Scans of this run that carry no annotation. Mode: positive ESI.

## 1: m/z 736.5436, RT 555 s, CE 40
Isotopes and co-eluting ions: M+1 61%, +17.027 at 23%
w (up to 15%): 56.0431 57.0650 100.1075 220.1674 301.8044 308.2818 327.0776 374.7010 439.2100 495.2663
s (over 50%): 74.0973

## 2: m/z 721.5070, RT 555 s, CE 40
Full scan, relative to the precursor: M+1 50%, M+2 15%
w (up to 15%): 301.7846 316.1738 397.2730 405.8938
s (over 50%): 59.0613

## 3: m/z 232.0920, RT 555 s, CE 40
w (up to 15%): 93.2200 107.4521 152.7873
s (over 50%): 232.0923

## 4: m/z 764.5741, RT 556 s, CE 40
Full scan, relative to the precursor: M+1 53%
w (up to 15%): 60.0817 85.1018 301.8014
s (over 50%): 102.1284

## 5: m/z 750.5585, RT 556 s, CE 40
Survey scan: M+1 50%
s (over 50%): 88.1128

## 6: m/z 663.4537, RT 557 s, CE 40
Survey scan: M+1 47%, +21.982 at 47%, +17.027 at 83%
w (up to 15%): 91.0551 147.1168 301.8020 356.7807 555.6025 663.4580
m (15 to 50%): 251.0470
s (over 50%): 57.0708 327.0789 383.1415 439.2040 495.2665 551.3297 607.3920

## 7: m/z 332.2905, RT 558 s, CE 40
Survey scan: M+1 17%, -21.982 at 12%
w (up to 15%): 91.0549 98.9851 113.0586 259.1877
m (15 to 50%): 301.8076
s (over 50%): 59.0613

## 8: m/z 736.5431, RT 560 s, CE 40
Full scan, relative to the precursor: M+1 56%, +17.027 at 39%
w (up to 15%): 61.0286 63.0492 157.1891 211.0759 247.8436 301.7816 302.0792 530.8249
s (over 50%): 74.0973

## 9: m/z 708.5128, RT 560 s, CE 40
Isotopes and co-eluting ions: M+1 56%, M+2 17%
m (15 to 50%): 57.0709 88.1131 101.0570 251.0489 301.7866 304.2730 383.1413 437.1969 551.3318
s (over 50%): 327.0793 439.2028 495.2676 607.3902 663.4571

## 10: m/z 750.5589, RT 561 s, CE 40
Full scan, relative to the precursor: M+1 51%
w (up to 15%): 301.7910
s (over 50%): 88.1129

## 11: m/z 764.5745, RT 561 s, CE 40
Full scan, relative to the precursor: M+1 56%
w (up to 15%): 60.0817 85.1019
s (over 50%): 102.1284

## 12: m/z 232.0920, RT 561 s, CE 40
w (up to 15%): 54.7766 59.3649 79.4956 107.3713 117.1867
s (over 50%): 232.0927

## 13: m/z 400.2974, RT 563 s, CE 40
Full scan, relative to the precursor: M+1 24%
w (up to 15%): 104.5296 141.2941 252.9830
m (15 to 50%): 301.7942
s (over 50%): 88.1128

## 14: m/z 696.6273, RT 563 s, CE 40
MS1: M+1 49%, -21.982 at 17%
w (up to 15%): 74.0480 81.0708 102.1284
m (15 to 50%): 328.2838
s (over 50%): 696.6295

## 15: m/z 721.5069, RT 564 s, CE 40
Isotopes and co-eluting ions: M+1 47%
w (up to 15%): 90.0394 292.8617 293.9742 301.7719 301.8109 540.2506 628.9619 676.3347 679.4844
s (over 50%): 59.0613

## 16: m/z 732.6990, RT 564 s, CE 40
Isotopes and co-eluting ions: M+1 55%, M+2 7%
w (up to 15%): 89.0612 95.9921 115.0947 147.9696 184.0736 264.3256 273.0201 301.7964 402.4262
s (over 50%): 59.0613

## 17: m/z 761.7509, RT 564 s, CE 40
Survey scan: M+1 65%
w (up to 15%): 71.0863 77.0557 185.8908 301.8014 456.9859
s (over 50%): 88.1129

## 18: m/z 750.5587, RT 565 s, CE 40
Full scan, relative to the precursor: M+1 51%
w (up to 15%): 88.1261
s (over 50%): 88.1129

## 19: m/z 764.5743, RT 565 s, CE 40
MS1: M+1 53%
w (up to 15%): 60.0817 85.1021
s (over 50%): 102.1284

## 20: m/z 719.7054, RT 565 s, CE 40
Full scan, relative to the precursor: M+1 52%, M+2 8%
m (15 to 50%): 59.0612 144.2856 254.4270
s (over 50%): 56.9616 95.8410 301.7856 443.5620

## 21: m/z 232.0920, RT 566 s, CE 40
w (up to 15%): 55.6018 102.3507 121.3000 124.9944 205.8084
s (over 50%): 232.0924

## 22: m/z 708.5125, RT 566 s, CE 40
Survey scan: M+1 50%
m (15 to 50%): 69.0036 78.0577 102.1283 259.2339 301.8059 339.8708 383.1403 630.0148
s (over 50%): 57.0708 327.0788 439.2067 495.2675 607.3929 663.4522

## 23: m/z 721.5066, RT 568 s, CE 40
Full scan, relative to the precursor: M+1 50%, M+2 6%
w (up to 15%): 52.0029 68.0012 140.9890 220.0427 221.2303 233.9369 281.2651 301.8045 330.8099 397.2774 449.7660 628.2507 698.4218
s (over 50%): 59.0613

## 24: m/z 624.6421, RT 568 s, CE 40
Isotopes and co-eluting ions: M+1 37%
w (up to 15%): 67.0649 148.0830 267.8931 282.2800 301.7991
m (15 to 50%): 59.0613
s (over 50%): 88.1128

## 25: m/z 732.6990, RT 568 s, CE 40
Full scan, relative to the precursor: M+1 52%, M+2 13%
w (up to 15%): 89.0607 184.0730 244.1479 301.8021 413.3004 522.9477
s (over 50%): 59.0613

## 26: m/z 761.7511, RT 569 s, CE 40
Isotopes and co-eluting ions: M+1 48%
w (up to 15%): 55.0400 64.8919 71.0866 96.9684 184.0730 301.7816 394.0920 415.1533 446.3338 660.5436 664.3169 726.7480 754.1614
s (over 50%): 88.1128

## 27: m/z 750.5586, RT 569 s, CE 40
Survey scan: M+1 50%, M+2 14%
w (up to 15%): 88.1264
s (over 50%): 88.1128

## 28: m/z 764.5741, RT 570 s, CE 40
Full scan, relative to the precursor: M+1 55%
w (up to 15%): 60.0817 85.1020
s (over 50%): 102.1284

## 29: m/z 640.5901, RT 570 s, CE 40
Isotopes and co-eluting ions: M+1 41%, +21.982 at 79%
m (15 to 50%): 83.0864 89.0614 97.1025 149.9030
s (over 50%): 57.0711 81.0711 95.0867 102.1286 301.7853 339.2915 341.3077 351.6547 605.5450

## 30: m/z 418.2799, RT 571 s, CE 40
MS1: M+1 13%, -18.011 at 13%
w (up to 15%): 63.2812 66.1737 83.3630 113.6762 154.9689 163.8587 295.6718 408.6235
s (over 50%): 88.1129

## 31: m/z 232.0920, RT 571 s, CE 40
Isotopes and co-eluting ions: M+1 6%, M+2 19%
w (up to 15%): 50.1049 64.0107 119.7621
s (over 50%): 232.0926

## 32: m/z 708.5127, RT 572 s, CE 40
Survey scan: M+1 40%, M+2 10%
m (15 to 50%): 57.0711 88.1132 301.8075 502.0542 505.4898 551.3242
s (over 50%): 327.0785 383.1426 439.2041 495.2674 607.3915 663.4579

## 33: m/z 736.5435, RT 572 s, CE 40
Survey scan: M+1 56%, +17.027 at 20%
w (up to 15%): 148.0269 307.0480 394.2294 439.2043
s (over 50%): 74.0972

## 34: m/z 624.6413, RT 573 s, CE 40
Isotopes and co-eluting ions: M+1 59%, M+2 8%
w (up to 15%): 59.0614 107.8438 145.8578 282.2837 444.3983 555.0256
m (15 to 50%): 301.7976
s (over 50%): 88.1129

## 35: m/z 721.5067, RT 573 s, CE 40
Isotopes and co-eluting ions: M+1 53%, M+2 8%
w (up to 15%): 213.2043 301.7806 301.8163 397.2761
s (over 50%): 59.0613

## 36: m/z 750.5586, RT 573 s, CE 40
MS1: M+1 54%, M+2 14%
s (over 50%): 88.1128

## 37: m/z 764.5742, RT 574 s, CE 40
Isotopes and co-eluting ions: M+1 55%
w (up to 15%): 60.0817 85.1019 301.7880
s (over 50%): 102.1283

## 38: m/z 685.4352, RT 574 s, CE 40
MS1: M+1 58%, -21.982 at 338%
w (up to 15%): 56.0784 65.0354 297.8566
m (15 to 50%): 301.8051
s (over 50%): 685.4351

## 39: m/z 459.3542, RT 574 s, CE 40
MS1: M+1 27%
w (up to 15%): 194.7338 262.1561 275.3740 301.7815
s (over 50%): 59.0613

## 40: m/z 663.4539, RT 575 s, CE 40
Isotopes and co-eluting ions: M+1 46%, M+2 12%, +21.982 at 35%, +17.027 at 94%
w (up to 15%): 91.0547 102.1283 147.1170 233.0373 301.7792
m (15 to 50%): 251.0476 663.4557
s (over 50%): 57.0708 327.0786 383.1414 439.2041 495.2662 551.3288 607.3926

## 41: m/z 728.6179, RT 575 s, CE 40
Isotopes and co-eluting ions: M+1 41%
m (15 to 50%): 80.9632 83.0110 88.1124 505.3837 672.3651 702.1640
s (over 50%): 167.1048 195.0999 211.0945 301.7986 563.4434

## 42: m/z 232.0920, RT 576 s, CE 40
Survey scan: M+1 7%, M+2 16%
w (up to 15%): 51.3003 116.4292 159.5418 197.3580 217.0176
s (over 50%): 232.0921

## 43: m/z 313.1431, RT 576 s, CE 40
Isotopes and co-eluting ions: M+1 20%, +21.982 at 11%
w (up to 15%): 57.0709 159.0207 215.0844 301.7900 303.7198
m (15 to 50%): 149.0233
s (over 50%): 91.0549

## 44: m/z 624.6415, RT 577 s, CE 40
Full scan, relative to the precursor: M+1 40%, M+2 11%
w (up to 15%): 57.9560 59.0614 123.1310 282.2821 301.7723 301.8059
s (over 50%): 88.1128

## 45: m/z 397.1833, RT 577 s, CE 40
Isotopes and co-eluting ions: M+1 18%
w (up to 15%): 62.8986 64.9786 138.0142 157.1213 211.1852 234.9625 301.7762
s (over 50%): 397.1833

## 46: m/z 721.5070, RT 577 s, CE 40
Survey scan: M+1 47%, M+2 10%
w (up to 15%): 218.9557 301.8071 387.8097 397.2754 418.7929
s (over 50%): 59.0613

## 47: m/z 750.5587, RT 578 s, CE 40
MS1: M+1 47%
s (over 50%): 88.1128

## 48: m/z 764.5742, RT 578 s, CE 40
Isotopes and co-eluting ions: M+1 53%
w (up to 15%): 59.0613 60.0817 85.1018
s (over 50%): 102.1284

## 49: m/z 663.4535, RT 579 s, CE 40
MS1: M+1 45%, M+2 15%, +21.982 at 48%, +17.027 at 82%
w (up to 15%): 88.1127 91.0551 147.1164 251.0472 301.8125 327.0337
m (15 to 50%): 663.4572
s (over 50%): 57.0708 327.0779 383.1412 439.2043 495.2672 551.3301 607.3928

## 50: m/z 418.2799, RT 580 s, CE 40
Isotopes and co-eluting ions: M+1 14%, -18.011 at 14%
w (up to 15%): 62.9923 285.2313
m (15 to 50%): 301.8050
s (over 50%): 88.1128

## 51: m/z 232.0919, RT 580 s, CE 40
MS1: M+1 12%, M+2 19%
w (up to 15%): 50.9340 81.8763 101.9349
s (over 50%): 232.0923

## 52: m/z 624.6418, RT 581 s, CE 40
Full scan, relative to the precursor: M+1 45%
w (up to 15%): 59.0613 128.8479 232.2771 245.0124 276.1100 282.2797
s (over 50%): 88.1128

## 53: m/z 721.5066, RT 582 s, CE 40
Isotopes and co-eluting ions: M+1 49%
w (up to 15%): 69.9339 86.0245 301.7760 301.8094
s (over 50%): 59.0613

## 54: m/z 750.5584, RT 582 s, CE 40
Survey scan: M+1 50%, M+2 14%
s (over 50%): 88.1128

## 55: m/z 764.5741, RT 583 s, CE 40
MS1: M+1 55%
w (up to 15%): 59.0613 60.0817 85.1021
s (over 50%): 102.1283

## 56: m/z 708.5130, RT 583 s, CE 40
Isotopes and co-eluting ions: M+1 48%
m (15 to 50%): 102.1288 159.1494 383.1414 551.3325 563.6619 607.3895
s (over 50%): 57.0710 301.8018 327.0778 439.2021 495.2671 663.4532

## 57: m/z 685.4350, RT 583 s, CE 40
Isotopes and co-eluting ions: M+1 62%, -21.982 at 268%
w (up to 15%): 56.0687 148.9247
m (15 to 50%): 301.7980
s (over 50%): 685.4339

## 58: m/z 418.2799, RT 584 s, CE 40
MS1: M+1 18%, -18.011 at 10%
w (up to 15%): 54.9463 57.9551 64.9071 146.0848
m (15 to 50%): 301.7789
s (over 50%): 88.1129

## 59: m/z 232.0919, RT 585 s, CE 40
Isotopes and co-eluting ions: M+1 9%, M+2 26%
w (up to 15%): 58.2689 61.4824 80.9640 99.3621 115.7178 122.0694
s (over 50%): 232.0923

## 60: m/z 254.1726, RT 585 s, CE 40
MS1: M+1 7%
w (up to 15%): 55.8929 65.3960 87.7094 106.4366 212.7481
m (15 to 50%): 254.1724
s (over 50%): 194.1156

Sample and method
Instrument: Thermo Q Exactive HF hybrid Orbitrap
Study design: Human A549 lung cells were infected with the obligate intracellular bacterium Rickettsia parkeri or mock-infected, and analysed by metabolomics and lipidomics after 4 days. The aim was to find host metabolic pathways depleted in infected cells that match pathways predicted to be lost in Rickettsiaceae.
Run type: blank
Study: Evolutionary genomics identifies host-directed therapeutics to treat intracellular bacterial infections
